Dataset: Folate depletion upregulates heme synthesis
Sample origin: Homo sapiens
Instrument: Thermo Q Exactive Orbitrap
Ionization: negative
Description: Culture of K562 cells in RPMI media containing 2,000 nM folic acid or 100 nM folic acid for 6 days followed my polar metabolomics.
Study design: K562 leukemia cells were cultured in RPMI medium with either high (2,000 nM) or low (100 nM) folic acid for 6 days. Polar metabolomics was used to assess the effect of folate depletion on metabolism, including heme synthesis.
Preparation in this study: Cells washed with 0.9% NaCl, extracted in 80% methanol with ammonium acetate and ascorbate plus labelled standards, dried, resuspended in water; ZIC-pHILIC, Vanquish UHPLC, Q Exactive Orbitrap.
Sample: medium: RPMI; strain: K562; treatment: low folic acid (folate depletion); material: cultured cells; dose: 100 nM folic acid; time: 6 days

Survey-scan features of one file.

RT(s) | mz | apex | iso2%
180 | 157.014 | 8.9e8 | 1
180 | 129.019 | 3.2e6 | -
180 | 167.046 | 1.2e6 | -
182 | 186.041 | 7.1e6 | -
182 | 142.051 | 6.4e6 | -
182 | 157.007 | 4.8e6 | -
182 | 157.067 | 1.5e6 | -
182 | 262.057 | 1.4e6 | -
182 | 171.030 | 1.1e6 | -
182 | 121.029 | 1.0e6 | -
182 | 156.963 | 9.6e5 | -
184 | 232.046 | 4.1e6 | -
184 | 256.046 | 1.7e6 | -
186 | 353.049 | 2.5e6 | -
187 | 174.041 | 1.6e7 | 2
187 | 297.073 | 1.8e6 | 1
187 | 243.014 | 1.2e6 | -
189 | 284.077 | 5.3e6 | 1
189 | 158.009 | 4.0e6 | -
189 | 94.980 | 3.5e6 | -
189 | 169.014 | 2.6e6 | -
189 | 290.091 | 1.4e6 | -
191 | 143.035 | 1.4e6 | -
191 | 228.015 | 9.7e5 | -
193 | 283.057 | 2.5e6 | -
193 | 292.067 | 1.2e6 | -
195 | 215.020 | 5.9e7 | 1
195 | 111.009 | 3.2e7 | 1
195 | 152.983 | 2.8e7 | 1
195 | 185.009 | 2.7e7 | 6
195 | 299.041 | 2.6e6 | 5
195 | 124.988 | 2.0e6 | -
195 | 130.998 | 1.1e6 | -
197 | 187.025 | 2.8e8 | 1
197 | 94.980 | 3.5e6 | -
197 | 143.035 | 2.3e6 | -
197 | 185.057 | 1.8e6 | -
197 | 151.051 | 1.2e6 | -
197 | 159.030 | 1.2e6 | -
197 | 140.035 | 9.1e5 | -
197 | 128.011 | 9.1e5 | -
199 | 135.056 | 1.7e6 | -
199 | 202.036 | 1.3e6 | -
199 | 385.041 | 1.2e6 | -
199 | 99.009 | 1.0e6 | -
199 | 204.981 | 9.8e5 | -
199 | 71.014 | 8.5e5 | -
203 | 327.036 | 1.4e7 | -
204 | 313.056 | 1.0e6 | -
206 | 117.019 | 2.0e7 | 1
206 | 161.009 | 1.2e7 | 2
206 | 135.030 | 8.5e6 | -
206 | 71.014 | 5.0e6 | -
206 | 121.041 | 2.5e6 | -
206 | 99.009 | 2.1e6 | -
208 | 133.041 | 1.2e6 | -
209 | 259.046 | 3.8e7 | 2
210 | 89.024 | 2.0e7 | -
210 | 212.020 | 1.2e7 | 1
210 | 153.067 | 5.8e6 | -
210 | 123.056 | 4.4e6 | -
210 | 121.041 | 4.0e6 | -
210 | 179.994 | 2.5e6 | -
210 | 108.009 | 1.3e6 | -
210 | 219.014 | 1.3e6 | -
211 | 288.072 | 1.3e6 | 1
212 | 222.041 | 1.4e6 | -
212 | 154.014 | 1.0e6 | -
214 | 217.035 | 4.2e6 | 2
214 | 316.067 | 2.0e6 | -
214 | 168.066 | 8.7e5 | -
214 | 275.041 | 8.6e5 | 5
217 | 250.057 | 1.9e6 | -
219 | 111.056 | 7.5e6 | -
219 | 160.025 | 2.5e6 | -
219 | 151.999 | 2.3e6 | -
219 | 135.056 | 2.3e6 | -
219 | 184.025 | 1.5e6 | -
219 | 228.051 | 1.1e6 | -
219 | 81.046 | 9.9e5 | -
219 | 175.025 | 9.7e5 | -
223 | 124.988 | 5.3e6 | -
223 | 213.040 | 9.6e5 | -
225 | 94.981 | 4.2e6 | -
225 | 381.068 | 1.3e6 | -
225 | 281.078 | 9.5e5 | -
227 | 185.009 | 2.2e8 | 1
227 | 152.983 | 7.0e6 | 1
230 | 185.018 | 1.6e6 | -
232 | 288.036 | 2.0e6 | -
232 | 215.067 | 1.5e6 | -
232 | 185.002 | 1.4e6 | -
236 | 144.030 | 3.6e6 | -
236 | 220.046 | 3.5e6 | -
236 | 145.014 | 1.6e6 | -
236 | 112.004 | 8.6e5 | -
238 | 127.004 | 1.7e7 | 1
240 | 75.009 | 3.0e6 | -
242 | 273.025 | 2.0e6 | 2
242 | 258.062 | 1.2e6 | -
242 | 100.040 | 8.7e5 | -
245 | 156.030 | 3.7e6 | -
245 | 215.020 | 1.5e6 | -
245 | 327.036 | 1.4e6 | -
245 | 199.036 | 1.1e6 | -
247 | 103.004 | 8.1e6 | -
247 | 200.020 | 8.9e5 | -
249 | 75.009 | 2.7e7 | -
249 | 251.067 | 1.2e6 | -
251 | 178.051 | 3.0e6 | -
255 | 103.004 | 2.3e7 | -
255 | 226.036 | 9.0e5 | -
258 | 75.009 | 5.9e7 | -
258 | 141.067 | 1.4e6 | -
260 | 89.024 | 2.0e6 | -
262 | 75.009 | 6.0e7 | -
262 | 103.004 | 2.6e7 | 1
262 | 130.998 | 6.0e6 | -
262 | 247.046 | 2.0e6 | -
263 | 319.067 | 2.3e6 | -
264 | 72.993 | 5.0e6 | -
264 | 327.036 | 4.0e6 | -
264 | 245.030 | 2.4e6 | 2
264 | 385.041 | 1.2e6 | -
266 | 89.024 | 1.6e7 | -
266 | 215.067 | 4.7e6 | -
266 | 422.094 | 2.3e6 | 5
266 | 74.001 | 2.2e6 | -
266 | 145.014 | 1.9e6 | -
268 | 218.103 | 1.7e7 | 1
268 | 133.014 | 6.9e6 | -
268 | 275.021 | 3.8e6 | 2
268 | 126.020 | 3.8e6 | -
268 | 158.046 | 3.6e6 | -
268 | 216.051 | 2.6e6 | -
268 | 274.025 | 9.3e5 | -
268 | 71.014 | 8.9e5 | -
270 | 308.992 | 1.2e6 | -
271 | 72.993 | 1.3e7 | -
271 | 221.066 | 2.1e6 | -
271 | 289.037 | 2.0e6 | -
271 | 390.068 | 1.8e6 | 10
271 | 198.041 | 1.3e6 | -
273 | 147.030 | 5.2e6 | -
273 | 335.062 | 4.5e6 | 3
273 | 300.072 | 4.5e6 | 2
273 | 243.081 | 3.5e6 | 4
273 | 115.004 | 1.6e6 | -
273 | 117.019 | 1.5e6 | -
273 | 190.036 | 1.2e6 | -
273 | 186.048 | 1.2e6 | -
273 | 87.009 | 1.0e6 | -
273 | 275.040 | 8.9e5 | -
275 | 186.031 | 1.5e6 | -
277 | 186.041 | 2.9e8 | 1
277 | 327.036 | 2.5e7 | 3
277 | 187.024 | 1.1e7 | -
277 | 157.014 | 1.0e7 | 1
277 | 204.051 | 4.6e6 | -
277 | 395.071 | 3.7e6 | 5
277 | 142.014 | 3.4e6 | -
277 | 384.057 | 3.1e6 | -
277 | 129.019 | 2.0e6 | -
277 | 114.020 | 1.1e6 | -
279 | 250.057 | 2.1e6 | -
279 | 172.025 | 1.9e6 | -
279 | 218.030 | 9.9e5 | -
286 | 214.036 | 2.6e7 | 1
286 | 170.046 | 3.9e6 | -
288 | 164.072 | 9.1e6 | -
288 | 200.020 | 8.0e6 | 1
290 | 94.981 | 3.6e6 | -
290 | 137.036 | 2.0e6 | -
290 | 174.099 | 1.4e6 | -
290 | 277.020 | 8.5e5 | -
294 | 173.009 | 1.9e6 | -
294 | 319.067 | 1.3e6 | -
294 | 139.015 | 9.2e5 | -
300 | 244.046 | 3.7e6 | 2
301 | 202.036 | 7.2e6 | 1
302 | 239.067 | 1.9e6 | -
303 | 130.051 | 4.9e6 | -
303 | 169.014 | 2.0e6 | -
305 | 213.040 | 2.2e7 | 1
305 | 181.014 | 9.4e6 | 1
305 | 211.025 | 7.3e6 | 3
305 | 360.057 | 4.3e6 | -
305 | 98.025 | 2.9e6 | -
305 | 316.067 | 1.6e6 | 3
305 | 229.035 | 1.5e6 | -
307 | 327.036 | 1.4e6 | -
307 | 145.062 | 1.2e6 | -
307 | 123.020 | 8.7e5 | -
309 | 355.031 | 3.8e6 | -
309 | 315.083 | 2.4e6 | 3
314 | 159.041 | 8.8e5 | -
318 | 171.077 | 2.4e6 | -
318 | 243.051 | 2.3e6 | -
318 | 250.057 | 2.0e6 | -
319 | 246.062 | 1.7e6 | 2
